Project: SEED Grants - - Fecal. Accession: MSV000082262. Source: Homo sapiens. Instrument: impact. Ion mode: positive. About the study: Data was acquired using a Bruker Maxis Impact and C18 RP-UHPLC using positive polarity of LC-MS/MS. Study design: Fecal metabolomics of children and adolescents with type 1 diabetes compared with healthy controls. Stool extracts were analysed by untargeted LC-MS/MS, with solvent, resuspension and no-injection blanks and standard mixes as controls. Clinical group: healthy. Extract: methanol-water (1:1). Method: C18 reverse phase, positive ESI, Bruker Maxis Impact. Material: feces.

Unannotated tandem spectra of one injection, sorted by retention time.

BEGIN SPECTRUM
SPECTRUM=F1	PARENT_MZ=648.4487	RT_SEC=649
#Product m/z,RA
158.964,202
164.923,102
226.953,316
304.978,114
337.106,563
389.261,106
409.269,134
438.290,147
447.301,119
505.341,153
525.354,161
628.769,1499
629.102,1484
629.430,614
629.777,303
645.407,126
645.453,102
645.495,106
646.502,100
648.449,10000
END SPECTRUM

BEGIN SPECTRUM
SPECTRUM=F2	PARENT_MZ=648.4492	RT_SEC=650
#Product m/z,RA
158.965,83
164.925,121
175.135,88
184.889,78
226.954,86
232.912,99
265.966,117
337.109,350
380.253,86
409.275,191
438.296,98
447.296,109
467.306,75
525.367,113
525.856,72
563.376,112
621.413,83
628.770,687
629.104,807
629.435,348
629.773,196
645.502,106
648.449,10000
END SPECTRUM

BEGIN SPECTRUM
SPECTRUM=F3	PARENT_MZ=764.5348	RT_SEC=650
#Product m/z,RA
117.094,78
186.128,79
216.923,88
226.952,324
233.174,71
380.251,207
389.258,85
409.275,120
419.257,69
438.300,130
447.299,84
467.312,127
467.814,98
496.337,92
496.845,74
525.359,118
525.862,90
554.373,93
554.880,79
563.379,79
621.412,72
679.463,91
701.515,77
737.517,100
741.513,74
762.776,67
763.010,68
764.535,10000
END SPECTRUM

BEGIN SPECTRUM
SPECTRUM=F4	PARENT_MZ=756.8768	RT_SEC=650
#Product m/z,RA
117.093,2955
175.132,1774
216.926,2603
226.954,10000
265.966,3433
351.225,2380
352.902,2316
380.252,4824
389.252,2603
409.273,2892
409.769,2221
438.292,4392
447.299,2013
467.313,3624
467.814,3433
496.333,2619
496.838,3433
505.341,2060
525.354,4809
525.858,1869
554.374,2364
583.392,1789
583.902,2076
679.472,2444
737.508,1932
753.528,2444
753.771,2252
754.016,2731
END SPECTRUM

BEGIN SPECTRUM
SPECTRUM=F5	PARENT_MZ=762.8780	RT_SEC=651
#Product m/z,RA
117.092,1309
158.966,2861
216.925,3364
226.953,10000
351.229,1542
352.900,1426
380.251,1554
409.271,2488
420.895,2430
438.293,2091
447.298,1554
467.312,2861
496.338,3271
525.355,2336
525.850,1273
526.356,1378
554.387,1320
563.375,1273
583.390,1963
737.508,1776
740.840,1483
741.186,2944
759.199,1273
759.521,2137
759.962,1519
760.011,1285
760.186,1414
END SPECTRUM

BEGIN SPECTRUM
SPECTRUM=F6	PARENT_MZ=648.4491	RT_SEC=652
#Product m/z,RA
117.091,58
226.953,71
337.108,121
380.253,66
389.253,73
409.271,55
438.295,80
447.297,60
467.315,66
496.333,54
525.358,52
563.381,57
628.767,386
629.104,247
629.438,167
645.514,50
648.449,10000
END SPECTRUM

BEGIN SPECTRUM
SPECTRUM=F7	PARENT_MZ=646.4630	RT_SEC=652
#Product m/z,RA
313.204,4116
337.111,5806
371.245,3240
380.250,3420
389.254,6064
409.272,8110
438.290,4790
438.792,5884
447.301,10000
467.318,3777
467.811,5527
496.339,3997
505.341,7397
525.354,4275
563.382,7832
583.397,3162
621.426,8271
628.771,4373
629.100,3916
END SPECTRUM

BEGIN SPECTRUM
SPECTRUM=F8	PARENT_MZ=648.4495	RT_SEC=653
#Product m/z,RA
117.091,53
337.107,84
389.253,63
438.292,61
447.299,90
467.314,69
496.335,59
505.337,59
563.379,63
621.425,77
628.765,81
629.102,56
648.449,10000
END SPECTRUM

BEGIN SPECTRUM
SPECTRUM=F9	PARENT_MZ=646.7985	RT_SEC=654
#Product m/z,RA
117.093,5273
226.954,3677
313.198,4319
337.108,6582
380.252,5825
389.253,8252
409.272,8843
409.766,3770
438.294,8052
438.790,4668
447.297,9116
467.314,7852
496.339,7061
505.347,7593
563.382,10000
621.424,9189
622.429,3677
628.769,3823
629.099,4395
END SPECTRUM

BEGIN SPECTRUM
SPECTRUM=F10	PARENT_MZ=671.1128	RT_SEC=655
#Product m/z,RA
158.967,222
226.953,615
265.966,520
647.444,221
648.115,9526
648.450,10000
648.784,6572
649.118,3364
649.454,1144
649.785,354
667.951,236
END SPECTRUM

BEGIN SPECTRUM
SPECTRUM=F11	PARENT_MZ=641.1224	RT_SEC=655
#Product m/z,RA
117.092,2605
157.109,1891
342.222,1460
351.229,1663
380.252,4519
380.750,1545
389.254,3665
409.273,6328
409.776,2124
429.290,1466
438.295,5464
438.794,2876
447.295,5146
467.313,5239
467.817,3289
496.335,4644
496.840,2020
505.340,2581
525.360,2864
525.856,1829
563.388,1509
621.427,1749
622.675,1509
638.102,9131
638.434,10000
638.771,5879
639.103,2235
639.454,2654
END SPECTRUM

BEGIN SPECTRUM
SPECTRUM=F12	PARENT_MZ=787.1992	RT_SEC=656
#Product m/z,RA
158.966,688
187.041,605
226.952,2269
243.938,269
265.965,584
362.925,333
648.114,309
661.484,257
675.499,339
763.774,284
764.096,294
764.202,9658
764.466,645
764.536,10000
764.765,278
764.868,8032
765.139,248
765.207,4333
765.543,1296
765.867,456
783.551,905
783.890,1443
784.218,960
784.522,352
784.556,609
784.864,251
785.190,260
785.555,1205
END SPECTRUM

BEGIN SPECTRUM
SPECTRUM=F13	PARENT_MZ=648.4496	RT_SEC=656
#Product m/z,RA
438.293,61
447.297,73
467.315,53
505.339,57
563.380,53
621.424,57
648.449,10000
END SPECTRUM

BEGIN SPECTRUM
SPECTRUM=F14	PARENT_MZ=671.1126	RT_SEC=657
#Product m/z,RA
226.954,446
265.965,464
648.115,8726
648.450,10000
648.784,6309
649.118,2864
649.452,1021
649.792,363
END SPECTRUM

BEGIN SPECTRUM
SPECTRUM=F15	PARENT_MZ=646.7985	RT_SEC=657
#Product m/z,RA
117.091,3933
175.134,4702
186.127,3540
313.203,3843
351.228,3853
389.255,8442
409.271,7065
438.293,5864
438.800,4172
447.300,10000
448.300,3247
467.318,7129
467.814,4858
496.334,6660
505.341,6816
563.378,6484
621.423,6699
622.427,3459
END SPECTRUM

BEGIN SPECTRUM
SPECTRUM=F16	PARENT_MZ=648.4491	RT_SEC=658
#Product m/z,RA
389.255,50
447.296,67
505.337,54
648.449,10000
END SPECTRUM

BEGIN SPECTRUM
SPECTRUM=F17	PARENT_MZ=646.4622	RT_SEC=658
#Product m/z,RA
117.091,4893
186.125,2810
313.202,2749
331.210,2964
380.251,4434
380.753,2576
389.254,7666
409.270,7842
409.775,3457
438.293,6709
447.296,10000
467.315,5815
467.818,3713
496.333,4780
505.340,6987
525.357,4697
525.863,2708
563.382,6157
621.421,6938
622.422,2651
643.775,2720
END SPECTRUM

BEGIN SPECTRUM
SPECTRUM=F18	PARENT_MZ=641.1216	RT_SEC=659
#Product m/z,RA
117.092,2722
175.134,2959
186.126,2358
313.202,2825
331.214,2644
351.228,2457
371.243,2903
380.249,4998
380.751,3354
389.255,4702
409.271,9170
409.772,4038
438.294,10000
438.797,2783
447.297,7651
467.316,6279
467.814,4241
496.336,5962
496.840,2240
505.339,3623
525.358,2773
525.855,1809
554.376,1945
563.381,2581
621.425,2374
638.101,3545
638.434,3757
638.770,2136
END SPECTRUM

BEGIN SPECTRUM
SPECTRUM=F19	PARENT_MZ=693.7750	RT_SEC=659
#Product m/z,RA
90.978,411
158.966,746
216.926,2214
226.952,3062
265.964,475
294.945,352
352.896,258
409.277,311
625.515,258
648.119,8525
648.451,10000
648.684,311
648.784,6392
648.989,230
649.119,2448
649.450,682
649.784,291
667.797,455
668.132,408
678.952,225
690.497,1102
690.796,319
690.998,1046
691.130,508
691.367,239
691.469,3494
691.807,4048
692.139,3098
END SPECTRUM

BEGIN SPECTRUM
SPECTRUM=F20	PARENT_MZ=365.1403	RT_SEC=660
#Product m/z,RA
90.978,10000
129.989,392
158.966,5322
226.954,2382
365.140,3625
END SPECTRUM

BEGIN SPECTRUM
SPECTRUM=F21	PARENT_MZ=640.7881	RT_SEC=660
#Product m/z,RA
117.092,3469
129.989,2520
175.134,2593
313.202,2177
331.214,3083
342.227,2974
351.229,3796
371.245,4617
380.250,7627
380.751,2893
389.255,7163
409.272,10000
409.773,4978
438.291,8442
438.796,4751
447.298,7622
467.312,5723
467.815,4377
487.330,2605
496.336,5469
496.839,2803
505.339,5669
525.356,3782
554.382,2600
563.379,2905
638.101,2244
638.434,3115
638.769,2250
END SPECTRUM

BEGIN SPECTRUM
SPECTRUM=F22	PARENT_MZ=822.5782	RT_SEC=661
#Product m/z,RA
158.968,69
186.125,60
216.924,78
226.953,309
265.965,99
362.934,66
380.751,58
409.270,125
438.301,121
447.296,69
467.323,99
496.336,81
525.355,107
525.853,57
554.380,75
583.390,67
612.424,106
612.928,59
648.113,70
764.193,119
764.530,190
764.867,150
765.208,95
818.889,58
819.225,148
819.561,121
820.874,64
822.577,10000
END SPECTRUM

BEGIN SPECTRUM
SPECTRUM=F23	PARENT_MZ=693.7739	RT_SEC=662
#Product m/z,RA
90.977,873
129.989,772
158.967,1183
216.925,2234
218.922,455
226.954,4302
265.961,743
352.902,639
420.887,386
648.113,8320
648.285,408
648.449,10000
648.784,7769
649.117,3013
649.450,1238
667.465,1053
667.791,1061
668.132,1133
668.463,444
690.487,1328
690.797,401
690.997,1036
691.471,4504
691.701,350
691.801,4294
691.999,350
692.138,2930
692.215,386
END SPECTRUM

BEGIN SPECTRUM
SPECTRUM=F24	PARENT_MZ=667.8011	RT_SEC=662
#Product m/z,RA
158.966,419
226.953,816
648.114,10000
648.449,8726
648.783,4536
649.117,2184
649.453,735
664.475,234
667.798,1923
END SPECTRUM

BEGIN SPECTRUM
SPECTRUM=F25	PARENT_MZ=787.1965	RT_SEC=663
#Product m/z,RA
90.978,450
107.971,362
158.965,731
187.036,787
226.953,2954
243.944,599
265.965,611
362.936,611
430.921,486
447.895,478
648.113,630
648.446,630
764.202,10000
764.534,9829
764.796,691
764.872,6299
765.203,3701
765.539,2769
765.871,1261
783.222,775
783.551,1960
783.883,4697
784.213,3765
784.525,1081
784.564,1181
784.878,1567
785.224,691
785.556,7217
END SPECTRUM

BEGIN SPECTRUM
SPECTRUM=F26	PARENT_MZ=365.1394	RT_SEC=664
#Product m/z,RA
90.978,10000
158.965,6143
226.954,2209
365.139,4414
END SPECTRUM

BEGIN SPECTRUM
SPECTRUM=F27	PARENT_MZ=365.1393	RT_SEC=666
#Product m/z,RA
90.978,10000
129.990,555
158.965,9404
226.953,3713
365.137,7847
END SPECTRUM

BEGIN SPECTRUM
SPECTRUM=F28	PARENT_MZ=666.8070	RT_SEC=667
#Product m/z,RA
158.966,1924
216.925,475
226.953,4736
265.965,626
362.930,439
389.250,405
409.275,734
438.794,439
447.296,544
467.320,434
621.423,466
648.114,8794
648.336,439
648.447,10000
648.787,3420
649.115,1738
649.449,457
663.467,2717
663.590,396
664.473,2172
END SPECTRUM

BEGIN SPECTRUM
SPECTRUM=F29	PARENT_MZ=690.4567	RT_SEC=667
#Product m/z,RA
129.989,382
158.967,867
216.926,1105
218.923,504
226.952,3247
265.968,548
352.900,398
420.894,416
583.401,250
619.446,282
648.117,1779
648.448,1465
648.782,873
666.787,905
667.128,1055
667.459,8110
667.796,10000
667.928,341
668.128,5972
668.465,3171
668.796,1042
669.136,304
686.811,316
687.138,401
687.465,560
687.510,404
687.791,323
690.450,241
END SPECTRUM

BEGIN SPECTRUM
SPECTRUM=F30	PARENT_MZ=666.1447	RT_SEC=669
#Product m/z,RA
90.976,1375
158.965,3655
175.134,1431
226.953,10000
265.964,1627
331.208,1136
380.255,1423
389.254,1122
409.272,1444
438.284,1150
447.309,1066
467.316,1220
496.337,1326
505.337,1663
525.353,1388
621.420,1360
648.117,8613
648.446,4678
648.783,1444
662.586,1921
663.470,9697
664.201,1080
664.470,3408
END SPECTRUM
